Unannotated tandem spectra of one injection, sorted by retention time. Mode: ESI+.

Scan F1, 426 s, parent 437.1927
107.0485(98)
139.1828(90)
157.0251(275)
167.0004(235)
193.1478(123)
209.0284(76)
210.0941(122)
219.0420(111)
244.1772(102)
252.2607(134)
259.1601(88)
278.9962(75)
303.2711(187)
315.2793(116)
321.1981(86)
323.0209(124)
324.9259(99)
325.9614(78)
329.2462(98)
336.3111(104)
337.3285(159)
339.3349(328)
344.2726(93)
362.4091(132)
364.1210(122)
367.0123(98)
374.4550(105)
377.0871(1000)
378.3619(295)
395.8919(339)
397.2398(107)
401.2158(411)
405.4010(869)
409.4477(100)
419.2311(679)
420.3324(351)

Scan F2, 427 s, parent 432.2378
111.0502(29)
136.0815(18)
199.2160(25)
221.2018(31)
274.2367(18)
281.3407(20)
282.2296(35)
285.3522(57)
286.2184(28)
289.1730(53)
290.3009(21)
295.2195(36)
297.2844(45)
320.9896(108)
323.0370(61)
330.2912(19)
331.2582(31)
334.3016(32)
337.2883(46)
347.1195(32)
351.3637(24)
369.3698(65)
372.1239(91)
373.1040(19)
374.3454(39)
375.2299(22)
376.3004(224)
377.4655(22)
387.3862(56)
389.2403(18)
392.2571(20)
396.4776(55)
397.2686(76)
400.4139(64)
414.2878(133)
415.3741(1000)

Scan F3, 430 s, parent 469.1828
155.0836(66)
168.1020(73)
213.1467(71)
226.1679(77)
242.1584(124)
267.2645(371)
284.1924(134)
287.1387(61)
293.1981(123)
299.3130(75)
305.1151(108)
317.9427(63)
319.2206(145)
320.1235(67)
322.3809(60)
325.3661(162)
341.4046(93)
365.2540(87)
369.3857(175)
387.0770(66)
395.2524(152)
396.3544(68)
407.6799(116)
409.1711(254)
411.3358(64)
419.4666(61)
424.6923(151)
425.2927(141)
426.3231(107)
428.7101(97)
433.4224(75)
437.3899(146)
439.4608(393)
451.4377(1000)
452.3967(746)
457.9588(75)

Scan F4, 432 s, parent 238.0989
138.0619(19)
142.1391(14)
179.2044(18)
182.0929(13)
193.0696(14)
207.0448(153)
219.1084(37)
220.1030(655)
221.0403(1000)
221.8596(10)

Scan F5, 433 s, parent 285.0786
84.0295(31)
101.0499(35)
139.1383(116)
140.0016(43)
142.9332(117)
143.8688(31)
155.0182(52)
164.0291(56)
169.1253(50)
171.1217(49)
173.0611(83)
181.9670(83)
183.1866(64)
185.1564(983)
189.1350(38)
200.2126(46)
203.2045(49)
209.0907(43)
211.1627(98)
221.1608(296)
222.1009(103)
225.1690(187)
228.2709(178)
234.0843(91)
239.0810(59)
241.1862(66)
243.0792(300)
244.0107(55)
249.2804(117)
252.1594(29)
253.1126(141)
254.1725(61)
266.1606(460)
267.1996(1000)
268.0134(55)
273.2346(36)

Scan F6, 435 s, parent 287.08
83.0160(498)
85.1143(29)
109.0589(75)
138.1499(103)
141.0300(34)
142.0902(38)
144.1054(43)
172.1286(53)
181.1755(28)
185.1517(172)
196.1750(86)
199.2237(117)
203.1119(62)
219.1896(40)
220.2130(35)
221.0951(42)
224.0389(88)
226.2790(56)
227.1723(251)
229.1337(42)
231.2015(44)
241.1971(92)
243.0160(36)
245.2091(68)
251.1268(30)
252.0050(27)
254.2400(59)
255.1746(258)
256.1775(35)
258.1520(34)
259.1249(57)
268.2175(30)
269.2431(1000)
270.1996(53)
277.2650(37)
278.7814(61)

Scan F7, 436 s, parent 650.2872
110.1170(12)
119.0854(28)
125.0151(118)
143.9144(13)
155.0857(26)
162.0335(12)
163.0310(107)
182.9121(14)
184.0735(61)
184.0860(40)
190.0403(18)
191.0621(192)
218.0735(138)
219.0570(1000)
236.0838(271)
287.0706(18)
290.2594(13)
466.0566(11)
612.0768(13)

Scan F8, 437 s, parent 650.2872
163.0007(14)
183.0164(13)
184.0332(29)
191.0508(32)
218.0268(58)
219.0485(269)
236.0485(1000)
295.2381(16)
390.3814(11)
415.2923(152)
599.0591(13)
614.4388(24)
615.5406(28)
632.4896(68)
633.5284(15)

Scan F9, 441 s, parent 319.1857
122.8629(52)
222.8006(57)
228.9658(69)
228.9922(58)
233.9725(73)
247.9273(54)
258.1695(60)
258.9572(69)
259.1199(66)
260.0438(434)
261.7603(61)
263.0466(1000)
276.9698(150)
278.9665(140)
292.8194(56)
319.1870(262)

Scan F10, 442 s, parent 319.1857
112.0897(21)
113.1031(48)
123.0385(21)
130.9333(20)
139.1555(28)
147.1180(23)
153.1501(19)
165.1752(52)
167.1314(17)
170.0651(149)
195.1117(81)
203.0981(32)
208.9511(19)
215.1037(41)
219.1894(21)
230.8905(27)
237.1240(18)
241.1905(67)
248.1175(31)
255.2253(17)
259.1172(104)
260.2841(17)
263.1584(392)
263.7670(20)
264.9453(21)
271.0938(21)
273.2407(56)
277.1019(214)
281.2129(21)
283.1626(96)
287.2679(137)
291.2059(88)
293.0147(21)
301.2695(765)
302.1277(1000)
302.8566(31)

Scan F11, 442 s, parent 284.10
89.0207(29)
99.9335(51)
134.1181(27)
151.9380(74)
155.1474(18)
167.0362(29)
180.1146(42)
186.7872(50)
192.0673(36)
193.0787(15)
202.2144(18)
209.1199(246)
221.0162(201)
222.2090(76)
223.2130(22)
224.0737(74)
225.0848(35)
227.1879(165)
228.1548(48)
230.2555(12)
233.1079(105)
237.1870(92)
238.2834(34)
240.0760(22)
241.1838(41)
243.1762(25)
248.1061(36)
249.1611(23)
251.1594(17)
252.1890(69)
253.0500(61)
266.1236(1000)
267.2499(170)

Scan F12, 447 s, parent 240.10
105.0335(6)
125.0151(18)
126.0184(11)
127.0123(177)
153.0290(6)
154.0232(35)
161.0598(22)
165.0279(22)
177.0467(10)
179.0260(10)
179.0621(10)
180.0658(20)
181.0593(253)
181.1707(8)
191.0433(23)
195.0571(24)
205.0414(14)
208.0607(37)
209.0540(436)
221.0925(90)
222.0855(436)
223.0516(11)
240.0960(1000)

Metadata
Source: Papio anubis
Mass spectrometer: LTQ Orbitrap Velos (Thermo Scientific)
Preparation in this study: Lipid extraction from fetal left ventricle tissue; nanoACQUITY UPLC HSS T3 reverse-phase column, positive ESI, LTQ Orbitrap Velos, m/z 200-2000.
Run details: material: fetal cardiac tissue
Data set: MetaboLights MTBLS426 - GNPS Sexual dimorphism in the fetal cardiac response to maternal nutrient restriction.
Repository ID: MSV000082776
